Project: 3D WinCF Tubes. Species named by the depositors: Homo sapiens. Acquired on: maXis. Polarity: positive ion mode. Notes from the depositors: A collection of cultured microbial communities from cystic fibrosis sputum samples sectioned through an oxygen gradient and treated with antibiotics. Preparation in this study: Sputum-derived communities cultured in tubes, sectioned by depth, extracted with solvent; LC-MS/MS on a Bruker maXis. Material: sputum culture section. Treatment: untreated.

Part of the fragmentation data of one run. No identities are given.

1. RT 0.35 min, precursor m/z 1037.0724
strong (>30%): 116.0678 922.0107
medium (5-30%): 101.0585 117.0681 118.0849 190.0095 568.1622 923.0095
weak (<5%): 133.0924 168.0050 185.0704 203.1392 230.8347 697.2092

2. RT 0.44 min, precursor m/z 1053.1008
strong (>30%): 922.0073
medium (5-30%): 136.0607 922.1315 923.0099 924.1469
weak (<5%): 129.0505 130.1606 133.0971 171.0488 190.0129 242.0472 552.1837 612.8358 892.1335

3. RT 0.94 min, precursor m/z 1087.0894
strong (>30%): 922.0056 923.0157
medium (5-30%): 103.0448 120.0788 166.0862 167.0883 204.0412 293.0557 762.0616 922.1359 924.0168

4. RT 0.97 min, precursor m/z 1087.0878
strong (>30%): 922.0076
medium (5-30%): 166.0838 204.0421 542.2990 923.0125 924.0146
weak (<5%): 290.0884 306.0644 308.0686

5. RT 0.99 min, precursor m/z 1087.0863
strong (>30%): 922.0056
medium (5-30%): 120.0601 121.8989 166.0844 167.0897 640.0389 923.0091 924.0100
weak (<5%): 120.0799 306.0550 924.1873

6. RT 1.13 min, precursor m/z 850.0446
strong (>30%): 807.9995
medium (5-30%): 112.8909 174.0385 206.9734 380.1103 509.9658 565.8992 569.1667 694.5087 706.0283 738.0050 808.1310 809.0080 850.0526

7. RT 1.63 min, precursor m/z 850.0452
strong (>30%): 807.9985
medium (5-30%): 112.8888 214.0713 225.0364 313.1215 350.0094 420.1755 514.9021 681.0636 731.9907 807.8810 808.4009 809.0063 850.0433

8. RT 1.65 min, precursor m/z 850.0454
strong (>30%): 807.9947
medium (5-30%): 120.0186 139.9177 214.0043 376.8231 419.3120 530.5172 571.8159 573.1000 613.8494 658.0158 806.7116 808.9991 845.9597

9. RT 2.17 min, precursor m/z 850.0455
strong (>30%): 808.0009
medium (5-30%): 89.0107 174.0332 176.0741 227.0763 327.2237 397.6511 538.8091 541.9514 647.0984 776.9438 808.0980 808.9960 810.0011

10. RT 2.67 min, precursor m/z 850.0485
strong (>30%): 808.0035 808.9938
medium (5-30%): 112.0475 228.0943 249.0642 311.1932 438.9988 567.6926 587.0750 786.2410 788.6866 795.2966 809.1581 850.0508

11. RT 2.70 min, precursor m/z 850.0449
strong (>30%): 807.9973
medium (5-30%): 175.0390 190.0083 227.0742 356.0751 372.9398 413.2731 506.5241 538.8370 605.0605 663.0637 808.1727 809.0067 809.9987

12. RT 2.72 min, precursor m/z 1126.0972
strong (>30%): 188.0685 205.0952
medium (5-30%): 146.0583 150.0166 189.0757 205.1387 205.9395 206.0991 243.0505 774.5027 922.0150 922.9941 954.6002 1004.6370

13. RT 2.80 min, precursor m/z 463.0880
strong (>30%): 112.0479 136.0604 216.0867
medium (5-30%): 81.0374 130.0867 135.0325 161.0090 215.9805 250.0881 299.1646 318.1432 347.1997 348.0670 460.7317

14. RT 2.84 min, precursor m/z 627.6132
strong (>30%): 112.0499 136.0596 152.0556 216.0876 305.0482 332.0774 483.2056
medium (5-30%): 102.0703 136.0832 176.0636 189.0914 428.1628 476.1139 625.2911

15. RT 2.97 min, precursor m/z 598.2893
strong (>30%): 428.1989 428.7028 513.2341 513.7346
medium (5-30%): 143.0831 143.1155 155.0797 171.0716 189.0867 428.8579 430.1924 497.8949 513.2766 514.2343

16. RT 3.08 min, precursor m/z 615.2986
strong (>30%): 286.1399 383.1891 384.1937
medium (5-30%): 112.0496 127.0821 147.1258 155.0786 173.0887 244.1716 287.1640 410.1800 440.2136 596.3156 615.2914

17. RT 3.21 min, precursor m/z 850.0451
strong (>30%): 808.0023
medium (5-30%): 107.0564 155.0791 208.1074 226.0754 272.0779 295.1043 318.0583 350.1247 394.0877 479.1487 650.7901 695.1685 808.9983

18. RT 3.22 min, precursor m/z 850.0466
strong (>30%): 807.9964
medium (5-30%): 115.9422 134.0275 135.0002 252.0748 297.0883 300.1559 391.2870 402.2030 576.4553 590.0218 809.0023 842.9102 850.0503

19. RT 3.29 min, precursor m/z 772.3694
strong (>30%): 261.1469 358.1971 772.3735
medium (5-30%): 102.0523 183.1471 215.1458 239.0887 286.1450 287.1441 326.1710 359.2011 360.2057 462.9575 625.3068

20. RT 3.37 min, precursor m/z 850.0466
strong (>30%): 807.9974 809.0107
medium (5-30%): 172.0771 232.0775 358.8637 399.1827 457.2355 458.1626 541.2482 563.2263 666.3503 699.8356 808.0909 846.4573

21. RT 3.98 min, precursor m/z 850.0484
strong (>30%): 808.0015
medium (5-30%): 101.0726 112.0497 135.0002 138.0546 213.0865 221.0859 259.1779 285.1165 398.8651 525.2606 690.0313 808.2709 809.0015

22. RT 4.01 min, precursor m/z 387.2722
strong (>30%): 205.1307
medium (5-30%): 98.0576 107.0605 109.0982 120.0818 124.1190 134.9979 147.0801 178.1157 185.1621 191.0592 206.1363 222.0287 315.0909

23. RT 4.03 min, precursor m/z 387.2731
strong (>30%): 205.1291
medium (5-30%): 98.0596 99.0424 105.0684 110.0554 139.1381 143.0910 160.0373 169.0991 178.1192 190.1233 202.1034 203.9899 302.1945

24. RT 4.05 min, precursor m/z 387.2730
strong (>30%): 205.1301
medium (5-30%): 149.0213 159.0642 178.1202 206.1333
weak (<5%): 153.0877 193.0287 240.0904 255.1167 265.1385 304.1916 353.2335 359.2590 365.9589

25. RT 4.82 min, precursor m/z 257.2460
strong (>30%): 105.0308
medium (5-30%): 95.0863 104.9034 106.0334 107.0809 136.9263 148.0338 157.0133 161.1250 163.0814 186.1099 211.0252 215.1485 216.0943

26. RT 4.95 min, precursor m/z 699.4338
strong (>30%): 369.1921 370.1952 387.2079
medium (5-30%): 126.0844 137.0752 140.0681 233.1900 370.2416 372.6936 388.2015 431.2900 445.1111 584.0344 699.4352

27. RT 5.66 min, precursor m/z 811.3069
strong (>30%): 184.0689 425.1346 426.1412
medium (5-30%): 192.1597 245.0949 264.1747 325.7329 375.2308 386.9693 409.1790 428.1337 521.1224 560.2383 572.9759

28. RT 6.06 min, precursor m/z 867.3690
strong (>30%): 453.1663 454.1722
medium (5-30%): 437.1884 455.1627 456.1680
weak (<5%): 82.9416 135.0000 282.9218 369.1522 472.1810 492.0084 605.5528 606.5641 673.3704

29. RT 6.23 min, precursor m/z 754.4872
strong (>30%): 437.1938
medium (5-30%): 99.0403 184.0720 287.2043 325.1374 359.0552 360.3559 426.8675 437.2527 438.2016 439.1982 566.3239 654.3893 711.9571

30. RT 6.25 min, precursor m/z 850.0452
strong (>30%): 437.1951 808.0017
medium (5-30%): 104.0986 159.0450 334.9018 432.8434 437.2508 447.0861 553.1886 689.1166 800.0228 807.7441 808.1057 808.9989

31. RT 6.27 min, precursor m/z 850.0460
strong (>30%): 807.9981
medium (5-30%): 74.0455 176.0696 335.2439 339.2851 351.6509 415.1132 437.1920 437.2675 593.5993 661.6097 694.0463 808.9971 850.0339

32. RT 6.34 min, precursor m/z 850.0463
strong (>30%): 437.1930 807.9985
medium (5-30%): 112.0326 215.1281 220.2814 247.1969 284.2006 302.2080 316.8679 349.0130 374.1687 438.1950 439.2005 809.0024

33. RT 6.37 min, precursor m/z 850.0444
strong (>30%): 437.1929 808.0010
medium (5-30%): 184.0730 185.0769 212.1383 217.1445 221.1141 437.2836 438.1905 570.4897 774.4347 792.5735 805.1248 808.1216

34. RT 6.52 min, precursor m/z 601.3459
strong (>30%): 323.1588 324.1615
medium (5-30%): 322.2685 325.1617 335.1568 339.2863 483.2443 542.3197 543.3310
weak (<5%): 151.0701 180.8914 243.0856 324.2243 340.2997

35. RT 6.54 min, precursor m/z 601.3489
strong (>30%): 323.1592 324.1642 339.2919
medium (5-30%): 104.1047 107.0809 110.0386 315.1752 318.1572 320.1921 322.2692 389.2249 483.2491 484.2600 542.3354

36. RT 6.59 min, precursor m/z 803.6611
strong (>30%): 184.0730
medium (5-30%): 121.0967 156.1402 164.9312 185.0903 414.2793 422.1494 437.1926 476.2715 645.2785 661.6027 694.0045 713.4412 743.0833

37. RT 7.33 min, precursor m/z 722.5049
strong (>30%): 184.0741
medium (5-30%): 47.9433 122.0655 133.0851 196.0952 239.2328 291.2308 309.1833 335.2646 465.2320 585.5339 706.4919 720.4266 720.5763

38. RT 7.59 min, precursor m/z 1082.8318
strong (>30%): 782.5646
medium (5-30%): 204.0862 323.2577 370.3639 496.4718 510.3107 572.3524 723.5089 756.5482 779.3937 783.5659 783.6258 784.5700 784.6926

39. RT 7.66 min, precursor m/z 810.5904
strong (>30%): 184.0723
medium (5-30%): 104.1026 125.0000 146.9776 167.9402 168.0562 183.9035 185.0734 526.3354 551.5017 627.5480 729.9580 751.5768 808.5682

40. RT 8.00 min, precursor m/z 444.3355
strong (>30%): 444.3376
medium (5-30%): 86.0921 107.0808 143.0789 145.0928 150.1331 155.0119 168.0381 249.1821 272.2445 316.1744 333.1723 387.1683 397.3254

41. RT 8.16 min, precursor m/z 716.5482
strong (>30%): 184.0709 577.5221
medium (5-30%): 89.0556 133.0832 166.1545 177.0511 177.1165 265.1672 339.2856 503.3030 504.3127 575.4968 578.5287 580.3311

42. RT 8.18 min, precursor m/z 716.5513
strong (>30%): 133.0835 184.0710 577.5167
medium (5-30%): 47.0186 122.0323 124.9995 169.1143 177.1128 184.1164 240.2453 339.2903 503.3017 503.3081 578.5197

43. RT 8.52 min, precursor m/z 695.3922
strong (>30%): 695.3909
medium (5-30%): 97.0620 152.1151 177.1095 184.0697 245.1167 252.2670 265.1642 277.2123 326.2138 333.9677 388.2098 463.3335 680.4508

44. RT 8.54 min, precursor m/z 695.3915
strong (>30%): 695.3941
medium (5-30%): 123.0824 132.1009 133.0852 134.0869 144.0651 165.1056 171.9935 174.0749 325.2090 339.1770 379.3118 397.1593 401.2462

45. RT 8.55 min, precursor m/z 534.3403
strong (>30%): 422.2127 534.3405
medium (5-30%): 151.0773 177.0883 184.0707 202.1004 225.1286 250.1434 267.1684 398.1027 473.2876 475.2963 478.2726 519.3948

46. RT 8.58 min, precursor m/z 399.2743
strong (>30%): 153.0534
medium (5-30%): 86.0903 103.0345 125.0540 154.0568 161.1325 165.0572 184.0713 215.1281 225.0361 227.1265 264.2672 283.2679 361.1754

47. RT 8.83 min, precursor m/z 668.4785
strong (>30%): 117.0892 175.1333 233.1737 234.1827
medium (5-30%): 138.0520 168.0690 204.1486 215.1460 291.2154 361.2290 422.2419 511.4023 616.6091 629.1261

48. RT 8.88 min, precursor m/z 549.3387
strong (>30%): 322.1620 377.1936 549.3351
medium (5-30%): 135.1155 170.0930 179.0689 237.1436 258.1436 259.9429 276.1559 336.1783 378.2180 437.2150 438.2281

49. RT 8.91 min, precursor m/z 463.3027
strong (>30%): 463.3035
medium (5-30%): 89.0593 109.0647 116.0640 125.0885 184.0733 210.1625 307.0965 324.2633 337.1755 351.1716 352.1752 353.1807 461.3745

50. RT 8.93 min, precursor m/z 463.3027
strong (>30%): 351.1777 463.3029
medium (5-30%): 81.0657 86.0903 91.0495 145.0521 195.1375 199.0493 261.8275 333.1672 338.1544
weak (<5%): 137.0680 156.0630 239.0516

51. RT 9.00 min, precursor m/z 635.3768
strong (>30%): 184.0727 575.3524 632.4107 633.4174 635.3770
medium (5-30%): 161.1300 269.1117 308.1481 460.2668 463.2335 516.3394 520.2825 523.2515 573.3911

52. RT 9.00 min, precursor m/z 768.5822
strong (>30%): 146.9801 184.0724 709.5140 768.5830
medium (5-30%): 109.0981 164.0052 185.0779 264.2683 422.2149 628.5359 710.5126 711.5197 723.4851 725.4961

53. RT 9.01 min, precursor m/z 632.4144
strong (>30%): 205.0843 251.0912 269.1006 632.4103
medium (5-30%): 189.0912 223.0976 233.0840 252.0963 270.1015 351.1100 463.2375 520.2911 575.3513 630.4001

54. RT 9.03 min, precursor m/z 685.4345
strong (>30%): 685.4315
medium (5-30%): 87.0391 133.0835 253.0948 256.1398 273.1540 295.1653 319.1773 351.2372 353.2332 369.2248 496.3072 552.3205 629.4188

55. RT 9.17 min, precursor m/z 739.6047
strong (>30%): 184.0719 185.0753 381.2958 382.3001
medium (5-30%): 599.5013 684.4939
weak (<5%): 46.0059 93.0656 213.1414 263.2392 596.3827 683.5002 683.5759 735.5638

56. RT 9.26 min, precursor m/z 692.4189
strong (>30%): 692.4182
medium (5-30%): 115.0665 147.1161 184.0669 195.1417 230.0859 282.2803 314.1773 442.3326 447.1851 491.5016 516.3550 549.4130 690.2342

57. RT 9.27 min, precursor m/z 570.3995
strong (>30%): 205.0868 233.0796 251.0914
medium (5-30%): 97.0953 141.0509 144.1009 177.0899 187.0738 187.0983 189.0870 199.1469 223.0939 269.1037 280.1569

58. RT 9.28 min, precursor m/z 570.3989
strong (>30%): 251.0894 269.1017
medium (5-30%): 61.9669 91.9071 128.0338 177.0891 187.0720 192.9706 205.0874 223.0948 233.0795 234.0789 235.0910 291.2408

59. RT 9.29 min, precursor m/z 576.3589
strong (>30%): 132.0095 205.0843 251.0919 252.0965 333.0963 352.1086 403.2092 463.2293 464.2346 515.3391 516.3333 574.4235 576.3599
medium (5-30%): 223.1079

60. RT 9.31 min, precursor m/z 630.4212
strong (>30%): 211.0941 233.0815 251.0888 269.1002 271.1148 325.1649
medium (5-30%): 205.0853 224.1017 271.2421 307.1517 308.1483 354.2327 396.2695 568.4228

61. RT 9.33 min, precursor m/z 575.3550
strong (>30%): 205.0803 251.0898 575.3554
medium (5-30%): 179.1055 223.0487 223.0949 252.0961 269.1000 291.0870 403.2084 463.2276 464.2292 531.3373 573.3890

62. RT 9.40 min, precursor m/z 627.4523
strong (>30%): 223.0974 233.0790 251.0900 266.1382 269.1018 273.1310 280.1488 284.1420 290.1396 308.1483 364.2095 437.2870
medium (5-30%): 189.1267 272.1292

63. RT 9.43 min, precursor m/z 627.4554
strong (>30%): 233.0799 251.0897 266.1370 284.1535 290.1375 308.1485 309.1534
medium (5-30%): 216.1382 220.1379 262.1411 267.1430 269.1001 288.1176 308.1952

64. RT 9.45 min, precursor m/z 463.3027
strong (>30%): 463.3015
medium (5-30%): 98.9789 115.0298 123.1154 142.0820 158.9621 272.2118 277.1007 278.1341 319.0796 319.1222 351.1783 352.1729 407.2470

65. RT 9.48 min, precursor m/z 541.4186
strong (>30%): 165.0520 179.0682 183.0633 190.1192 225.0758 236.1281 264.1212 432.2341
medium (5-30%): 161.0578 192.1360 207.0642 243.0792 262.1051 265.1259

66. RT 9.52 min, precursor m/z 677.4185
strong (>30%): 495.2660 505.2683 677.4235
medium (5-30%): 95.0804 192.1374 234.0853 551.3304 565.2868 607.3879 617.3958 663.4553 664.4487 674.4769 675.4819

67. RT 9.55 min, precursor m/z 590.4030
strong (>30%): 478.2768 590.4051
medium (5-30%): 127.0393 181.0492 184.0895 192.1155 254.0756 255.0730 310.3127 366.1469 441.3255 479.2633 588.4044 588.5516

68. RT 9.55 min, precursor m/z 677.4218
strong (>30%): 617.3944 675.4595 677.4263
medium (5-30%): 86.9501 177.1120 217.1973 287.1673 505.2713 538.5270 547.1971 551.3258 607.3914 674.4604 675.6781

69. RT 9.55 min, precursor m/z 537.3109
strong (>30%): 537.3151
medium (5-30%): 117.0706 163.0508 192.0934 222.1202 226.1497 236.1281 262.0967 263.1158 282.2786 283.1760 299.3034 406.1891 408.2807

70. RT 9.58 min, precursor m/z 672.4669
strong (>30%): 279.0862 670.4330
medium (5-30%): 189.0942 207.1041 217.0828 233.0802 235.0967 251.0894 261.0735 262.0840 280.0875 297.0958 336.1446 353.1583

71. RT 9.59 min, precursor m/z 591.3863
strong (>30%): 591.3869
medium (5-30%): 182.0529 461.2389 479.2626 480.2623
weak (<5%): 164.0779 166.0905 250.1087 253.0757 254.0726 310.3111 367.1369 462.2558 549.3519

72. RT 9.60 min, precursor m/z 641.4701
strong (>30%): 234.1460 280.1540 320.1488
medium (5-30%): 246.1512 256.1321 262.1437 274.1429 281.1563 283.1136 292.1541 302.1372 321.1536 376.2088 584.3915

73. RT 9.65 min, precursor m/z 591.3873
strong (>30%): 479.2618 591.3853
medium (5-30%): 461.2535 480.2620
weak (<5%): 139.0887 180.1061 254.0737 349.1227 367.1386 368.1381 478.2911 481.2680 588.4139 588.5464

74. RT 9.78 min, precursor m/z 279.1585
strong (>30%): 121.0267 149.0213
medium (5-30%): 105.0662 115.0521 117.0670 150.0314 151.1066 179.0909 180.0770 190.0750 198.0960 203.0721 205.0983 218.1033

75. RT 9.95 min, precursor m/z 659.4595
strong (>30%): 274.1431 292.1545 599.4365 600.4443 659.4593
medium (5-30%): 117.0970 247.1311 269.1467 334.1637 353.2053 354.2068 381.2863 465.3357 547.3276

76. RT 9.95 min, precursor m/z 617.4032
strong (>30%): 505.2786 617.4019
medium (5-30%): 87.0466 124.0856 131.0815 252.2669 285.2570 299.0920 346.2480 365.0009 393.1534 474.3518 615.4297 615.5775

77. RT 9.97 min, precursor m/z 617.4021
strong (>30%): 617.4003
medium (5-30%): 89.0593 189.1048 235.0962 249.1195 279.0784 307.1872 393.1468 469.0159 505.2731 516.3593 551.4135 615.4786 615.5797

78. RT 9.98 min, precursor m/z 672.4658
strong (>30%): 235.0910 279.0860 297.0965
medium (5-30%): 189.0905 195.1007 207.1038 211.0642 233.0778 313.1708 340.2150 353.1557 355.1749 409.2303 610.4631

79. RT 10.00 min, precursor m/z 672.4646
strong (>30%): 237.0735 239.0907 279.0843 297.0965 313.1601 335.1512 353.1612 610.4626 669.4682 672.4658
medium (5-30%): 233.0825 235.0965 409.2248 452.3336

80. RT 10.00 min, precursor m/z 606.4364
strong (>30%): 276.1559 606.4329
medium (5-30%): 217.1222 251.1000 258.1505 279.0864 295.2268 322.1708 364.2417 365.2364 494.3099 495.3097 496.3034 604.5764

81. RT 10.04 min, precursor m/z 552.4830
strong (>30%): 550.6273
medium (5-30%): 121.0967 142.9399 161.1350 175.1098 177.1094 199.1340 278.2469 280.2633 283.1961 298.3432 310.2469 489.3313 509.3111

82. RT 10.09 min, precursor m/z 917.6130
strong (>30%): 415.1745 471.2382 527.2997 581.2363 637.2984
medium (5-30%): 416.1782 472.2406 528.3010 563.2266 582.2420 638.3017 675.3524 693.3629 731.4147

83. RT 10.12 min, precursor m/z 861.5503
strong (>30%): 415.1756 471.2387 472.2396 527.2994 528.3041 581.2357 637.3007
medium (5-30%): 416.1748 563.2253 619.2890 620.2958 675.3511 676.3511 731.4137

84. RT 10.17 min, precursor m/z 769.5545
strong (>30%): 101.0672 164.0055 184.0726 295.1143 306.1693 332.1499 334.1644 352.1765 408.2366
medium (5-30%): 109.0980 335.1686 406.2272 409.2452 520.3656

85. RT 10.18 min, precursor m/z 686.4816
strong (>30%): 251.0911 269.1003 325.1650
medium (5-30%): 177.0896 205.0845 223.0953 233.0795 252.0953 270.1047 290.1420 307.1525 308.1509 326.1674 381.2223

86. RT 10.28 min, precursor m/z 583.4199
strong (>30%): 179.0681 197.0790 207.0649 225.0746
medium (5-30%): 151.0765 161.0563 165.0533 177.1110 189.0541 211.0563 226.0757 281.1359 283.2630 581.3805

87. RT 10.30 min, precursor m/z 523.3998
strong (>30%): 98.0950 103.0507 103.1213 191.1195 207.0644 219.0999 225.0725 226.0763 250.1434 252.1440 264.1262 280.0771 296.1483 521.3870

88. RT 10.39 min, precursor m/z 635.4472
strong (>30%): 523.3225 633.4402 635.4483
medium (5-30%): 109.1041 164.9218 175.1334 233.1685 307.1034 357.1404 419.2665 504.3064 521.3016 525.3232 632.6180

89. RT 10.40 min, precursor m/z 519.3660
strong (>30%): 407.2412 519.3646
medium (5-30%): 134.0708 290.2816 295.1189 307.1147 308.1157 332.8896 363.1728 408.2430 408.3210 461.3630 517.4039
weak (<5%): 154.0557

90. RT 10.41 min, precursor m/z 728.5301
strong (>30%): 279.0868 297.0964
medium (5-30%): 151.1507 184.0697 207.1018 235.0957 280.0865 298.0996 427.2280 531.4998 627.5287 628.5393 640.8124 686.4402

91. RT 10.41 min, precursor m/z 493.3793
strong (>30%): 253.0460 309.1013 365.1689 405.3268 406.3298 433.3215 434.3227 451.3306 452.3365
medium (5-30%): 115.0703 181.0471 254.0444 454.3236 493.3781
